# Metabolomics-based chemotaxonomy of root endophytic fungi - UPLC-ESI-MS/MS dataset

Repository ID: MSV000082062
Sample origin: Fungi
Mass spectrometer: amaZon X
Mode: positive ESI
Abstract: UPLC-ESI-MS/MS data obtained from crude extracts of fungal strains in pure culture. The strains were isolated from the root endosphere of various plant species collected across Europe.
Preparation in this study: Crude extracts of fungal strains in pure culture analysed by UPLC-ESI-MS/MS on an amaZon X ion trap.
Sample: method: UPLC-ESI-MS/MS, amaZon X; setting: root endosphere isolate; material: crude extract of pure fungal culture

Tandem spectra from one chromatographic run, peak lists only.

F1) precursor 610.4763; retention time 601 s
236.0429 / 4
480.2358 / 55
481.2141 / 22
498.2296 / 100
499.2229 / 26

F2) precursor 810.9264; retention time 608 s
247.0573 / 4
279.0316 / 3
291.1092 / 20
292.1116 / 4
299.0176 / 3
309.0972 / 4
317.1485 / 3
334.9916 / 9
352.9916 / 4
396.9960 / 4
557.1274 / 3
705.4196 / 3
749.4820 / 5
792.4323 / 3
793.4438 / 100
794.3976 / 36

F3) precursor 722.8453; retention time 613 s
289.0815 / 4
291.0804 / 16
292.0611 / 3
299.0456 / 5
335.0720 / 8
579.2302 / 3
617.2799 / 10
661.3528 / 6
705.3837 / 100
706.3146 / 22

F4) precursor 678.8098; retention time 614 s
235.0154 / 3
291.0750 / 16
299.0723 / 5
335.0728 / 12
535.0948 / 8
573.2913 / 4
617.3127 / 9
661.3619 / 100
662.3220 / 20

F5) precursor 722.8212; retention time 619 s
220.9839 / 3
264.9487 / 4
291.1057 / 16
292.0536 / 5
308.9206 / 4
335.0610 / 8
352.9501 / 3
579.2468 / 4
617.2371 / 4
661.3502 / 8
704.9631 / 9
705.3741 / 100
706.3247 / 25

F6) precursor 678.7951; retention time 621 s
234.9475 / 3
291.0859 / 15
292.0778 / 5
335.0718 / 10
535.1548 / 10
573.2304 / 8
617.2108 / 5
661.3284 / 100
662.3334 / 22

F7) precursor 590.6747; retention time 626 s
176.9792 / 3
254.9825 / 4
291.1127 / 13
292.1168 / 5
335.0414 / 3
447.0863 / 9
529.2175 / 3
573.2646 / 100
574.2283 / 21

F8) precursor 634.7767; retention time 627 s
255.0557 / 3
279.0267 / 5
291.1673 / 15
292.0168 / 3
298.9859 / 4
317.1031 / 4
335.0282 / 10
491.0823 / 6
492.0632 / 4
530.2396 / 4
616.4737 / 3
617.3058 / 100
618.3232 / 31

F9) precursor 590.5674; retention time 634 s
174.9591 / 4
203.1466 / 3
220.8684 / 3
254.0220 / 4
278.9861 / 3
290.9725 / 12
299.0531 / 3
314.9640 / 5
316.1157 / 3
362.1780 / 3
529.2875 / 6
570.3246 / 3
570.8979 / 5
572.5327 / 5
573.2715 / 100
574.2689 / 22

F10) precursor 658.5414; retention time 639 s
282.0060 / 5
337.9566 / 5
567.2088 / 5
584.2642 / 64
585.2688 / 21
638.3049 / 7
639.2966 / 4
640.2867 / 100
641.3159 / 27

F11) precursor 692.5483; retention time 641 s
236.9046 / 8
298.9588 / 9
305.0986 / 27
323.0764 / 8
349.9879 / 9
351.0579 / 10
375.0222 / 12
481.9323 / 35
482.2213 / 7
483.1312 / 17
549.4468 / 14
563.1618 / 15
616.5056 / 8
627.4150 / 8
628.3264 / 7
631.2519 / 8
644.3546 / 45
673.2611 / 9
674.4733 / 11
675.3021 / 100
675.4148 / 13
676.2883 / 16

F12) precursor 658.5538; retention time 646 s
316.0174 / 5
335.8658 / 5
361.0496 / 10
370.9113 / 6
375.3060 / 6
396.3979 / 5
524.1786 / 8
582.2316 / 8
582.4689 / 5
583.2714 / 5
583.9202 / 10
584.2914 / 70
585.1985 / 20
622.3344 / 9
629.8370 / 8
635.3040 / 7
638.3445 / 9
638.8910 / 5
639.3195 / 26
640.3424 / 100
641.3358 / 78
647.8987 / 7

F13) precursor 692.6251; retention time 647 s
201.0218 / 4
236.0538 / 9
305.0834 / 18
322.2413 / 6
348.9483 / 8
350.0414 / 7
351.1149 / 6
351.9420 / 5
371.7408 / 5
387.9594 / 5
402.8681 / 4
450.1469 / 4
534.3657 / 5
535.1728 / 6
549.4054 / 4
550.4933 / 10
551.4199 / 13
660.8102 / 5
672.9619 / 6
675.3461 / 100
676.2184 / 13
690.1482 / 5

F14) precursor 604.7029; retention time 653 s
176.9974 / 4
220.9749 / 6
235.0395 / 6
287.1465 / 3
305.0853 / 13
310.8975 / 4
314.3163 / 5
321.0219 / 6
402.9339 / 7
403.2416 / 6
436.9906 / 4
447.9104 / 7
448.0856 / 9
455.0995 / 7
458.1164 / 4
521.9542 / 5
544.2119 / 5
585.6562 / 3
585.9336 / 5
586.6858 / 12
587.3302 / 100
588.2727 / 31

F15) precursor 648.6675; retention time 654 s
236.0219 / 11
307.9917 / 8
308.3779 / 21
334.9594 / 16
336.0530 / 11
348.8653 / 8
405.3970 / 11
422.7726 / 14
491.3373 / 9
543.3268 / 12
568.3032 / 9
588.1181 / 8
611.2410 / 8
613.9909 / 19
622.5802 / 9
628.3028 / 10
628.5901 / 11
628.8730 / 16
629.6368 / 8
630.5884 / 9
631.0592 / 30
631.3434 / 100

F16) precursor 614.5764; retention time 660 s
183.0219 / 6
267.8690 / 5
282.9940 / 7
286.9281 / 6
296.1469 / 4
325.1780 / 4
327.0861 / 4
370.8636 / 6
372.9058 / 4
377.1162 / 4
381.4283 / 5
414.3444 / 5
415.0383 / 100
415.9640 / 17
483.1185 / 4
500.3632 / 7
500.9207 / 14
549.2095 / 4
596.3694 / 10
597.2479 / 9
597.4120 / 5
598.1926 / 4

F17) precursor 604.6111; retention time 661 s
266.0216 / 27
296.8660 / 20
306.0842 / 29
328.9596 / 44
351.8661 / 21
358.8972 / 19
380.9593 / 23
382.1470 / 15
415.9593 / 45
446.8346 / 35
454.9285 / 28
465.0842 / 24
478.9596 / 27
486.0529 / 25
506.2095 / 17
559.2191 / 33
582.8054 / 14
584.4899 / 17
585.2869 / 32
586.0259 / 100
587.2705 / 44
588.2446 / 30

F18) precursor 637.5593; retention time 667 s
203.0602 / 25
251.9904 / 13
259.0078 / 100
260.0598 / 36
268.8029 / 9
313.9280 / 10
334.9906 / 9
358.9293 / 11
387.0561 / 15
411.0853 / 9
434.4685 / 13
441.0164 / 9
444.8692 / 15
509.1320 / 13
543.2416 / 10
581.2823 / 25
593.1105 / 9
597.2720 / 9
607.3030 / 23
609.3042 / 10
617.5300 / 16
618.1157 / 11

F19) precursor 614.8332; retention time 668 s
177.0362 / 7
284.0534 / 6
309.0004 / 10
310.0744 / 8
315.0849 / 8
370.9871 / 14
377.1470 / 9
414.9756 / 100
415.9973 / 9
474.0214 / 6
481.1156 / 11
500.2319 / 9
510.0532 / 7
515.0538 / 9
516.1779 / 6
528.7722 / 6
543.3030 / 8
546.2096 / 6
595.5244 / 6
597.0228 / 6
597.2958 / 32
598.3127 / 6

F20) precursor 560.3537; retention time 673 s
323.0530 / 13
348.1347 / 14
357.1582 / 12
363.2292 / 11
371.0736 / 16
391.1245 / 49
392.1983 / 19
393.1324 / 27
399.2503 / 15
401.0000 / 14
409.1375 / 21
425.1841 / 26
427.0860 / 53
428.0125 / 20
516.1798 / 14
524.0448 / 11
525.2225 / 27
539.5848 / 11
541.1611 / 23
542.1384 / 100
543.2454 / 22
543.8665 / 11

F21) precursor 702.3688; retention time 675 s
271.1112 / 7
314.8043 / 6
350.0218 / 11
356.8364 / 6
375.2094 / 9
409.0498 / 11
423.8425 / 7
430.0689 / 10
431.1162 / 6
458.9979 / 12
477.1499 / 7
492.2178 / 9
503.1307 / 19
646.5497 / 12
648.5569 / 9
655.1879 / 8
682.5877 / 100
682.9147 / 8
683.5452 / 53
683.9255 / 7
684.5511 / 15
685.4435 / 52

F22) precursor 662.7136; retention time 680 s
195.9413 / 3
218.0040 / 16
235.9652 / 7
335.9824 / 100
336.9970 / 17
337.9934 / 4
354.0231 / 8
449.0247 / 38
450.0361 / 8
543.1973 / 4
544.2155 / 5
549.1536 / 95
550.1877 / 24
551.2283 / 7
602.2596 / 4
607.3380 / 12
626.4282 / 3
645.4539 / 6

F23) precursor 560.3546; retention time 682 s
199.0531 / 44
239.0530 / 33
293.0842 / 34
328.9593 / 34
363.0901 / 39
364.0707 / 73
381.2821 / 38
391.0250 / 45
393.1180 / 78
399.0223 / 32
408.1154 / 43
408.8969 / 46
427.0588 / 62
507.1779 / 57
519.1161 / 40
519.8340 / 38
523.2711 / 42
539.9291 / 34
542.0939 / 100
542.4530 / 42
543.0198 / 49
543.2098 / 36

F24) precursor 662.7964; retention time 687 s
336.0347 / 7
449.0086 / 5
495.1693 / 4
543.2679 / 100
544.2877 / 20
549.2092 / 14
551.2565 / 7
607.4016 / 8

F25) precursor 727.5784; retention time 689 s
285.0051 / 3
446.9384 / 11
448.0032 / 5
709.3510 / 100
710.3702 / 37
711.2805 / 3

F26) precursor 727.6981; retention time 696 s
447.0060 / 13
447.9893 / 3
641.3229 / 4
705.3345 / 4
709.2998 / 100
710.2933 / 41

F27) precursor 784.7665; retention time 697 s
355.9595 / 43
453.3440 / 43
512.2219 / 64
525.3036 / 88
528.4911 / 40
531.1558 / 47
643.1156 / 46
709.8389 / 44
720.2410 / 68
722.3344 / 58
723.4523 / 58
726.3658 / 41
737.4433 / 47
738.3972 / 59
741.3658 / 58
743.6176 / 63
746.5814 / 59
748.4904 / 50
749.4712 / 52
764.4820 / 43
765.5371 / 100
766.5515 / 92

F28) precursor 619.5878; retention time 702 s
601.2250 / 100
602.1962 / 42
603.2021 / 13

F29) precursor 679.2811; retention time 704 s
217.9859 / 27
231.7730 / 33
329.9008 / 38
335.9030 / 36
336.9854 / 89
342.3060 / 29
343.0100 / 34
349.9694 / 70
392.1107 / 27
464.1572 / 39
510.2408 / 31
550.2376 / 36
564.1727 / 100
578.2734 / 34
579.3163 / 33
598.2474 / 85
660.1858 / 45
660.3410 / 31
661.4231 / 44
661.9297 / 28
662.4749 / 27
677.4032 / 87

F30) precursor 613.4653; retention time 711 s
206.9865 / 6
210.9591 / 5
216.9904 / 6
296.3655 / 6
317.8654 / 5
409.7469 / 5
411.1158 / 6
411.8643 / 9
461.0115 / 27
487.2720 / 4
500.1220 / 33
501.1279 / 7
531.0741 / 44
531.5092 / 7
532.1037 / 59
533.0318 / 13
533.2305 / 4
572.9288 / 4
593.0217 / 5
593.9910 / 4
596.6968 / 16
597.2129 / 100

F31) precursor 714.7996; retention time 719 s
309.9669 / 6
313.2022 / 3
366.0341 / 3
622.3157 / 4
623.3328 / 5
638.4055 / 4
640.3607 / 88
641.3873 / 24
666.2531 / 5
694.4905 / 7
695.4727 / 7
696.3968 / 100
697.4033 / 43

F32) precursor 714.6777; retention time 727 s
310.0397 / 7
313.1216 / 4
365.9550 / 3
623.3600 / 5
640.4017 / 83
641.3920 / 22
666.2957 / 6
694.4448 / 12
695.2850 / 4
696.4238 / 100
696.8073 / 4
697.3555 / 35

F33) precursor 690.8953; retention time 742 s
217.9485 / 8
231.9781 / 21
249.9712 / 4
335.9741 / 39
337.0262 / 5
350.0126 / 100
351.0421 / 18
352.0488 / 4
353.9269 / 4
368.0276 / 16
463.1190 / 27
464.2050 / 6
477.0885 / 11
548.2548 / 5
549.3430 / 6
549.5809 / 4
550.3488 / 6
563.2279 / 86
564.1963 / 21
565.1425 / 13
577.2733 / 50
578.2471 / 12

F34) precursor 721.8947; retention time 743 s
397.0800 / 100
398.0987 / 17
478.1317 / 3
481.1385 / 5
578.4989 / 4
579.4753 / 7
640.2710 / 10
675.1819 / 4
675.6512 / 4
677.5332 / 3
683.3577 / 4
703.2678 / 4
719.4777 / 10

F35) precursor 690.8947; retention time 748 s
232.0237 / 20
275.0690 / 16
336.0393 / 46
345.3041 / 18
349.9927 / 86
390.3029 / 15
453.0627 / 14
463.0691 / 25
545.1780 / 17
547.2909 / 16
549.4379 / 100
550.3634 / 36
559.4005 / 21
563.1733 / 71
564.2428 / 31
565.2648 / 26
577.2982 / 66
578.2643 / 17
653.3914 / 29
670.9977 / 17
671.3739 / 30
672.5174 / 18

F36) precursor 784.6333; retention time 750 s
315.0219 / 28
463.1744 / 41
499.1780 / 31
501.1779 / 86
525.1485 / 31
529.2703 / 68
553.0533 / 32
571.4471 / 28
599.4338 / 39
613.2842 / 38
625.5352 / 30
639.4319 / 61
645.4282 / 33
667.3231 / 46
701.4636 / 26
740.5807 / 32
746.3016 / 34
749.4616 / 35
764.2156 / 28
765.4036 / 100
767.5048 / 33
768.1548 / 27

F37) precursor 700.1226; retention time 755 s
273.0832 / 12
357.0619 / 11
429.0016 / 46
429.2224 / 23
430.0977 / 17
501.3030 / 15
542.2407 / 11
570.7755 / 10
613.3926 / 11
616.1457 / 12
617.0748 / 37
626.3342 / 16
630.3734 / 10
646.7251 / 15
654.3656 / 16
655.4941 / 11
659.1227 / 12
664.6954 / 46
681.7347 / 18
682.3336 / 59
682.6699 / 100
683.4342 / 13

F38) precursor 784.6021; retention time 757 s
300.9892 / 23
319.0687 / 28
404.0705 / 24
499.0945 / 23
500.1945 / 20
501.2669 / 100
502.2598 / 97
526.2776 / 27
527.2651 / 76
577.5392 / 29
599.3734 / 46
600.5410 / 21
623.4269 / 29
625.5136 / 28
639.3931 / 29
711.4570 / 19
715.5772 / 20
741.4297 / 25
764.4839 / 25
765.3278 / 28
765.5677 / 22
767.6037 / 40

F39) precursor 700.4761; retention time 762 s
356.9583 / 11
420.0934 / 9
429.1064 / 47
430.1281 / 13
471.1472 / 9
515.1240 / 11
614.9785 / 17
617.1400 / 17
619.0908 / 22
646.4237 / 14
653.4139 / 13
654.3332 / 25
662.6160 / 8
664.5033 / 22
680.4188 / 9
681.0921 / 12
681.5994 / 25
682.6177 / 100
683.1740 / 11
683.4238 / 35
683.6705 / 30
684.5282 / 10

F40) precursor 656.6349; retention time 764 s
196.0485 / 9
320.0217 / 7
345.0530 / 7
375.0526 / 6
477.1169 / 6
491.0842 / 6
495.9919 / 6
541.1084 / 12
566.2238 / 6
570.9821 / 13
572.0405 / 68
573.0290 / 100
573.9973 / 13
575.0981 / 21
609.8030 / 6
611.2837 / 7
618.3347 / 7
632.3343 / 7
637.5137 / 11
638.3979 / 6
639.3240 / 13
640.3425 / 34

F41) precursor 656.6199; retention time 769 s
297.1840 / 22
303.9594 / 18
319.1083 / 19
394.1466 / 19
446.2733 / 22
509.1270 / 35
556.8666 / 22
563.4906 / 22
571.9680 / 66
573.0542 / 100
575.2224 / 25
588.9286 / 26
609.2318 / 29
610.4283 / 20
612.3033 / 30
625.4282 / 22
636.3412 / 30
637.2954 / 52
638.2383 / 19
639.1888 / 21
640.0518 / 51
640.3378 / 59

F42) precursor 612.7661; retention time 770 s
189.0566 / 76
202.0219 / 60
269.1893 / 53
275.0308 / 83
354.2559 / 49
426.7738 / 47
427.0807 / 100
455.1469 / 45
465.1156 / 79
481.1156 / 41
483.2405 / 82
501.1160 / 86
531.8408 / 75
537.1454 / 53
540.7094 / 44
589.3657 / 42
592.4244 / 45
593.3201 / 93
594.4242 / 43
595.0397 / 46
595.2775 / 46
600.2720 / 46

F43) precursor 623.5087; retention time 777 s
283.1234 / 25
312.0842 / 25
406.3032 / 21
420.1467 / 17
421.0230 / 17
436.0215 / 14
436.7411 / 14
437.0383 / 18
466.8657 / 14
493.1345 / 29
493.9569 / 14
511.0533 / 100
511.1976 / 17
512.0599 / 27
522.0531 / 16
548.0527 / 14
549.0844 / 20
569.1829 / 15
604.6122 / 15
605.1669 / 18
605.4030 / 16
621.4146 / 43

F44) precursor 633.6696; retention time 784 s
206.8656 / 7
340.1467 / 8
351.0220 / 7
358.9595 / 8
396.9947 / 7
417.0843 / 7
436.2718 / 7
459.1137 / 13
499.8029 / 7
508.2567 / 7
598.4456 / 9
601.1778 / 100
602.1649 / 50
603.1522 / 14
612.8043 / 9
614.1674 / 6
614.5986 / 7
615.0175 / 12
615.4953 / 26
616.3204 / 14
617.2162 / 7
631.6448 / 7

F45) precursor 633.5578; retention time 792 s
272.9261 / 23
313.8664 / 19
321.1084 / 30
399.0758 / 37
400.1287 / 45
401.0409 / 39
405.1154 / 22
485.8970 / 26
493.2405 / 32
500.0222 / 29
503.1759 / 22
518.9760 / 35
529.1486 / 40
549.0847 / 19
566.9594 / 31
584.9004 / 21
587.0098 / 24
598.2095 / 30
601.1494 / 100
615.4813 / 51
631.3260 / 22
631.9612 / 30

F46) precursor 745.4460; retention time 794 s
341.1422 / 6
355.0551 / 4
359.2299 / 7
387.1114 / 13
463.1163 / 60
464.1150 / 14
487.0472 / 4
489.2260 / 13
490.1958 / 4
530.4907 / 4
565.7881 / 6
566.2638 / 100
566.7656 / 35
567.3766 / 3
573.4463 / 5
602.4904 / 6
603.4690 / 4
604.5463 / 5
681.2755 / 3

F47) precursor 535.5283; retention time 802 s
223.0065 / 19
242.8029 / 8
249.0840 / 12
268.9948 / 100
270.0178 / 25
286.8967 / 8
287.1062 / 10
289.0477 / 86
289.9922 / 9
290.9280 / 20
296.3663 / 12
311.1152 / 10
360.0222 / 11
476.3654 / 16
489.3050 / 33
491.1783 / 28
498.8970 / 9
502.3032 / 11
511.2728 / 8
517.1431 / 55
517.5883 / 15
533.2407 / 8

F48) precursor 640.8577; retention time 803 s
283.1690 / 100
284.1272 / 27
299.1161 / 6
314.9904 / 5
342.2775 / 6
346.3660 / 5
358.2262 / 4
362.9592 / 5
371.1467 / 4
444.2925 / 12
445.1716 / 4
459.0624 / 5
475.4906 / 4
493.1718 / 4
549.3351 / 4
553.1782 / 6
559.2632 / 6
621.1119 / 4
621.4925 / 3
621.9293 / 4
622.9918 / 4
623.3471 / 6

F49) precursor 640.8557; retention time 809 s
283.1970 / 100
284.2164 / 27
306.1468 / 15
330.0530 / 12
376.1155 / 13
391.1095 / 14
405.2096 / 12
422.0529 / 26
444.0850 / 27
445.7408 / 23
446.4905 / 13
457.4905 / 13
460.0556 / 17
555.3988 / 14
581.3342 / 19
591.2096 / 13
597.0223 / 22
601.2716 / 14
621.3615 / 25
622.4614 / 14
623.1967 / 23
627.1154 / 15

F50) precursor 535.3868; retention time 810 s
253.1467 / 12
268.9086 / 15
287.0180 / 100
288.9905 / 15
291.0529 / 11
360.9906 / 10
376.9926 / 20
392.0921 / 13
397.0846 / 10
405.3029 / 12
414.1779 / 14
438.8340 / 9
451.8965 / 12
452.0891 / 11
464.7729 / 10
488.2715 / 14
489.2175 / 26
490.2899 / 23
491.2005 / 9
502.1349 / 26
515.4169 / 17
517.1835 / 20

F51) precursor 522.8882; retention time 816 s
268.2095 / 3
270.2114 / 79
271.2336 / 18
283.1304 / 5
296.1769 / 8
298.1755 / 100
299.2657 / 11
338.0853 / 3
441.1815 / 4
482.0864 / 5
503.1843 / 3

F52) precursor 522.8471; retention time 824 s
195.0844 / 23
238.8342 / 11
262.9901 / 14
268.0726 / 29
270.1368 / 100
275.0215 / 21
278.2098 / 15
289.9279 / 12
296.1653 / 77
298.1030 / 13
299.1157 / 37
324.1470 / 17
376.9904 / 15
463.8033 / 21
476.2127 / 20
480.0847 / 10
496.1466 / 35
502.4029 / 12
504.7258 / 47
505.1804 / 23
506.2092 / 23
509.8707 / 10

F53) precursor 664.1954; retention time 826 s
269.0844 / 16
336.0182 / 92
336.9686 / 13
338.2550 / 14
364.0792 / 22
490.1676 / 13
495.1616 / 11
496.0412 / 36
521.3032 / 20
523.3838 / 16
527.0844 / 13
549.2264 / 72
550.0959 / 32
551.2009 / 56
552.1659 / 22
553.1002 / 16
582.0739 / 13
582.9286 / 13
607.2987 / 100
610.4928 / 16
627.2719 / 14
628.2100 / 12

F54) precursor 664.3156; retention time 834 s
201.0217 / 11
218.9280 / 17
273.2719 / 11
283.3003 / 23
335.9590 / 36
336.9951 / 11
448.9646 / 14
490.1728 / 16
491.1207 / 12
505.2093 / 13
527.7404 / 11
534.2408 / 11
543.2407 / 11
549.2682 / 42
550.2222 / 26
551.1837 / 29
552.2193 / 29
553.6130 / 13
607.3118 / 100
608.3658 / 10
625.2719 / 11
662.3900 / 22

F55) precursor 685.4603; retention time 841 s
264.1779 / 27
278.9594 / 21
335.1584 / 25
336.9261 / 25
379.3676 / 19
402.9003 / 20
430.0390 / 20
473.2818 / 36
513.2562 / 49
597.2893 / 28
640.0065 / 30
640.2651 / 67
649.5890 / 32
666.0652 / 34
666.5533 / 41
667.2336 / 37
667.4622 / 24
668.1279 / 41
668.4186 / 100
669.3560 / 30
669.6495 / 27
683.4245 / 26

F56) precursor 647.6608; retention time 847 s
262.9669 / 11
263.9295 / 5
284.9437 / 6
308.9640 / 6
366.8656 / 6
418.9696 / 70
419.8970 / 10
420.9655 / 5
440.9854 / 5
463.1560 / 18
464.0631 / 9
469.0219 / 6
513.1483 / 100
514.1412 / 41
520.1159 / 8
561.0840 / 5
583.4595 / 5
592.4280 / 5
603.3239 / 6
628.3484 / 12
632.0841 / 9
645.2700 / 13

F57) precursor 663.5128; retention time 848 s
218.0081 / 22
310.3032 / 24
330.0842 / 15
336.0048 / 74
336.9213 / 16
338.0231 / 16
368.8968 / 16
405.1248 / 21
449.0599 / 21
489.2439 / 51
495.1294 / 35
516.0219 / 16
518.9623 / 14
549.1738 / 100
550.1525 / 23
551.1208 / 34
551.2469 / 18
579.3373 / 19
588.3657 / 14
607.2779 / 57
645.0621 / 21
647.0851 / 14

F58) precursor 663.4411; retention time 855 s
321.8342 / 20
335.9290 / 89
418.9598 / 20
446.2720 / 27
448.9617 / 26
489.2339 / 50
490.2630 / 25
494.7730 / 24
495.0845 / 21
495.2708 / 26
496.1802 / 23
549.1990 / 100
550.2089 / 21
551.2847 / 60
552.2053 / 47
571.3655 / 20
596.2734 / 19
607.2357 / 46
608.3944 / 26
615.3060 / 27
643.3210 / 20
647.1781 / 21

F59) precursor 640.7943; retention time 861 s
212.9908 / 15
216.8653 / 8
284.9899 / 17
330.8970 / 10
340.2426 / 13
358.8965 / 16
371.0842 / 9
382.9965 / 14
407.0834 / 10
445.2096 / 14
482.1154 / 9
483.1157 / 8
497.3436 / 9
501.3035 / 10
553.1470 / 16
558.5233 / 13
573.1589 / 14
576.1471 / 31
620.3657 / 12
623.3471 / 100
623.6682 / 8
624.4280 / 37

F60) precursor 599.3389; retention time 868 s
220.9273 / 8
300.1781 / 26
300.9297 / 12
301.2174 / 8
312.1780 / 24
342.0229 / 7
415.0486 / 31
472.9011 / 12
477.0849 / 9
517.4512 / 8
517.7964 / 12
518.1379 / 46
518.7181 / 21
518.9423 / 21
519.3287 / 14
524.4276 / 8
535.3015 / 10
564.1527 / 12
579.1466 / 11
580.3605 / 16
582.0533 / 13
582.5046 / 100
